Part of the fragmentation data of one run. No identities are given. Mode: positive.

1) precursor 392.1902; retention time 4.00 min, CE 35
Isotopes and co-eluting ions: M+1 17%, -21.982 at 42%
strong (>30%): 392.190
medium (5-30%): 347.168
weak (<5%): 374.181 160.936 84.872 70.881

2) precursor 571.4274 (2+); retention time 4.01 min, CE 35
strong (>30%): 221.137 177.111 173.458 133.085
medium (5-30%): 987.926 905.936 742.904 563.411 516.547 436.274 428.760 397.607 335.235 309.808 191.611 167.640 163.362 154.098

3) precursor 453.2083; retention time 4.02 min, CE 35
strong (>30%): 453.207 407.332 376.069 329.270 285.155 273.298 263.911 236.785 194.184 144.861 92.943 89.059

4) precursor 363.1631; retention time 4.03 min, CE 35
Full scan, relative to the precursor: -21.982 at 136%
strong (>30%): 363.162 348.224 134.949 118.158 111.919 97.928 90.083 89.060 80.109

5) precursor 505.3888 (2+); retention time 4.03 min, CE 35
strong (>30%): 362.221 173.461 133.085
medium (5-30%): 979.154 701.419 657.503 647.837 460.080 290.241 221.138 199.124 177.112 155.099 147.374 147.364 147.355 147.345 147.337

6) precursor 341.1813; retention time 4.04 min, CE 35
strong (>30%): 257.798 167.927 95.863 92.991

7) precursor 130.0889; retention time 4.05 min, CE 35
strong (>30%): 70.065
medium (5-30%): 130.086

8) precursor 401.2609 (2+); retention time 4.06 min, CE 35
strong (>30%): 616.447 613.070 510.634 338.114 325.884 247.921 205.894 201.434 185.520 173.465 173.458 161.297 142.603 142.430 139.853 133.085 109.973 89.059

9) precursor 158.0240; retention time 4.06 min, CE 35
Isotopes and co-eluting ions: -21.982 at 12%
strong (>30%): 94.026 91.991

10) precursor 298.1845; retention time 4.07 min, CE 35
strong (>30%): 173.463 166.776 135.230 134.733 133.833 95.942 70.065 62.856 59.641

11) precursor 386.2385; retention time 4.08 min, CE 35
strong (>30%): 332.249 325.328 237.898 211.785 206.900 184.967 87.044 84.110

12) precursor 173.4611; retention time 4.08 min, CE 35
strong (>30%): 173.459 168.666 131.948 94.183 83.919 76.786 70.065

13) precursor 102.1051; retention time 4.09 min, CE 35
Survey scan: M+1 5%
strong (>30%): 102.102 60.080
medium (5-30%): 85.076 60.055

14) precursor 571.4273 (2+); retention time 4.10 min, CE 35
strong (>30%): 133.085
medium (5-30%): 949.724 803.139 428.763 285.372 249.496 221.138 217.249 180.996 180.253 177.111 173.464 135.657 135.275 134.089 129.361 122.427 107.535

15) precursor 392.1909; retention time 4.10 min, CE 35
strong (>30%): 392.191 120.080
medium (5-30%): 206.982 189.927 168.034 121.971 102.859 88.119

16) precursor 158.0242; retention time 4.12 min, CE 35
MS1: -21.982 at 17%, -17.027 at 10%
strong (>30%): 94.026 77.876 70.065

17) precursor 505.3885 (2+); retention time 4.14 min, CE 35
strong (>30%): 635.379 496.870 221.137 177.111 173.466 173.457 133.085
medium (5-30%): 916.675 646.922 547.330 485.595 362.221 320.175 262.363 245.495 204.578 200.047 191.123

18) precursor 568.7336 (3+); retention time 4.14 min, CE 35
strong (>30%): 1443.369 551.450 177.111 173.465 173.456
medium (5-30%): 456.144 412.073 259.004 218.789 170.998 166.923 145.278 143.773 141.406

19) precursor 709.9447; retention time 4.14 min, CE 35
strong (>30%): 177.113 133.086 89.060 87.044
medium (5-30%): 664.466 597.477 547.257 494.689 340.048 298.217 236.924 221.138 160.108 118.858 114.854

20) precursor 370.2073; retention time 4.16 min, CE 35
strong (>30%): 291.039 290.346 227.127 172.107 165.090 121.064 115.086 105.933 96.986 71.085 70.065
medium (5-30%): 345.706 329.967 245.046

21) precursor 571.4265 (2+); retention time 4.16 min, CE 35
strong (>30%): 177.111 173.463 133.085
medium (5-30%): 669.201 352.072 269.444 221.639 188.908 185.506 185.017 179.167 162.368 151.470 150.642 150.185

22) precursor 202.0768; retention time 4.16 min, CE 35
strong (>30%): 202.077
medium (5-30%): 71.068 70.065
weak (<5%): 167.047 125.085 102.018 71.937

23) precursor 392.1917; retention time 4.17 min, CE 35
strong (>30%): 392.190
medium (5-30%): 332.955 331.001 210.255 191.793 137.832 120.080 113.984

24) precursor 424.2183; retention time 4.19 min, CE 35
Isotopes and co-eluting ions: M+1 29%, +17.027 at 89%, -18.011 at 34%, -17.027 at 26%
strong (>30%): 401.775 282.144 239.148 225.123 197.128 197.091 133.085 98.060 89.059
medium (5-30%): 338.900

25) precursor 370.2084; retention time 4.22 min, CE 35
strong (>30%): 264.792 227.127 199.920 172.107 165.090 142.825 137.014 127.086 121.064 103.904 72.081 71.085 70.065

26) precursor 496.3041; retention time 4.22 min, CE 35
strong (>30%): 283.174 177.111 133.085 93.931 89.059 87.043
medium (5-30%): 216.776 162.953 134.010

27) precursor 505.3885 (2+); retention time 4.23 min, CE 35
strong (>30%): 362.222 221.137 177.111 173.460 133.085
medium (5-30%): 601.573 547.331 289.499 213.772 181.077 178.999 178.410 169.979 146.849 141.397 131.069 116.261 114.660

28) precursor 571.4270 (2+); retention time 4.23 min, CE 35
strong (>30%): 177.111 133.085
medium (5-30%): 1131.405 792.528 592.359 563.415 428.762 337.268 334.537 272.520 221.137 173.464 173.457 147.378 147.369 147.359 147.350 147.339

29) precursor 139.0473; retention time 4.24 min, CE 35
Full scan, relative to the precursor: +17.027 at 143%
strong (>30%): 139.049 123.091 121.039 98.983 83.060 77.988 55.991

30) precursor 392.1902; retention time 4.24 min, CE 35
strong (>30%): 392.190
medium (5-30%): 323.221 308.001 236.973 208.030 99.100 92.864 89.059 68.982

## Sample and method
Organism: Homo sapiens
Instrument: Obitrap ID-X Tribrid
Method: HILIC, positive ESI, metabolomics
Decomposition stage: Skeletonised
Clinical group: deceased body donor
Material: tibial bone
Time: 790 days post-mortem
Title: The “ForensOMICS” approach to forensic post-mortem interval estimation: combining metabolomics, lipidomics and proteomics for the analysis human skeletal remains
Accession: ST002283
